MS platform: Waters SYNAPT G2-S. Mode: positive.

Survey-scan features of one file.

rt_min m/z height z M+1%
11.67 353.116 6.6e2 - -
11.67 633.338 6.4e2 - -
11.69 600.325 2.3e3 2 76
11.69 464.283 2.1e3 - -
11.69 468.299 1.4e3 - -
11.69 808.581 1.4e3 - -
11.69 807.611 1.3e3 - -
11.69 721.389 6.9e2 - -
11.71 578.313 2.2e3 2 76
11.71 556.300 2.0e3 2 72
11.71 786.597 1.5e3 - -
11.71 570.456 1.1e3 - -
11.71 124.965 7.3e2 - -
11.72 614.356 3.7e3 - -
11.72 630.328 2.2e3 - -
11.72 416.273 1.3e3 - -
11.72 394.261 1.2e3 - -
11.72 465.292 1.1e3 - -
11.72 117.960 8.1e2 - -
11.72 439.151 6.7e2 - -
11.72 786.656 6.6e2 - -
11.74 424.270 1.7e3 - -
11.74 534.286 1.4e3 - -
11.74 697.449 1.3e3 - -
11.74 766.553 8.0e2 - -
11.74 387.139 5.2e2 - -
11.76 580.371 3.3e3 1 27
11.76 441.297 2.8e3 1 30
11.76 402.258 1.3e3 - -
11.76 178.123 1.3e3 - -
11.76 810.588 9.0e2 - -
11.76 128.951 6.8e2 - -
11.78 285.242 3.2e3 - -
11.78 737.498 3.1e3 - -
11.78 399.214 2.5e3 - -
11.78 653.424 1.6e3 - -
11.78 765.532 1.6e3 - -
11.78 512.274 1.3e3 - -
11.78 1002.563 8.8e2 - -
11.78 490.260 7.9e2 - -
11.78 302.078 5.0e2 - -
11.79 297.240 7.8e3 1 22
11.79 341.266 3.9e3 1 26
11.79 609.397 2.3e3 1 37
11.79 913.505 1.8e3 - -
11.79 281.247 1.7e3 - -
11.79 263.237 1.7e3 - -
11.79 343.221 1.5e3 - -
11.79 958.537 1.0e3 - -
11.79 475.325 7.9e2 - -
11.79 813.682 7.6e2 - -
11.81 649.449 6.8e3 - -
11.81 565.370 3.5e3 1 32
11.81 721.507 2.9e3 - -
11.81 869.480 1.6e3 - -
11.81 809.570 1.1e3 - -
11.81 857.582 7.5e2 - -
11.81 747.585 5.2e2 - -
11.84 403.284 5.8e3 - -
11.84 425.266 5.5e3 1 28
11.84 672.526 9.8e2 - -
11.84 787.662 7.4e2 - -
11.86 521.344 3.1e3 1 31
11.86 141.983 2.3e3 - -
11.86 477.319 1.9e3 - -
11.86 825.452 1.8e3 - -
11.86 785.623 1.6e3 - -
11.86 628.499 1.5e3 - -
11.86 741.473 7.3e2 - -
11.87 531.386 4.3e3 - -
11.87 556.442 3.4e3 - -
11.87 577.371 2.2e3 - -
11.87 781.428 1.9e3 1 42
11.87 385.178 1.4e3 - -
11.87 366.297 1.2e3 - -
11.87 337.235 5.5e2 - -
11.89 512.415 3.0e3 - -
11.89 693.376 1.5e3 - -
11.89 737.403 1.2e3 1 67
11.89 809.586 1.1e3 - -
11.89 620.598 5.6e2 - -
11.89 114.103 5.2e2 - -
11.91 677.480 5.9e3 1 40
11.91 280.263 3.9e3 - -
11.91 533.345 2.0e3 - -
11.91 807.635 1.2e3 - -
11.91 489.320 1.2e3 - -
11.91 344.316 1.0e3 - -
11.91 728.570 1.0e3 - -
11.91 812.637 8.1e2 - -
11.91 215.126 5.7e2 - -
11.92 633.454 7.7e3 1 39
11.92 605.322 1.5e3 - -
11.92 649.350 1.5e3 - -
11.92 705.590 1.4e3 1 60
11.92 445.294 1.2e3 - -
11.92 400.310 8.2e2 - -
11.94 297.240 6.7e3 - -
11.94 768.584 1.3e3 - -
11.94 577.271 1.2e3 - -
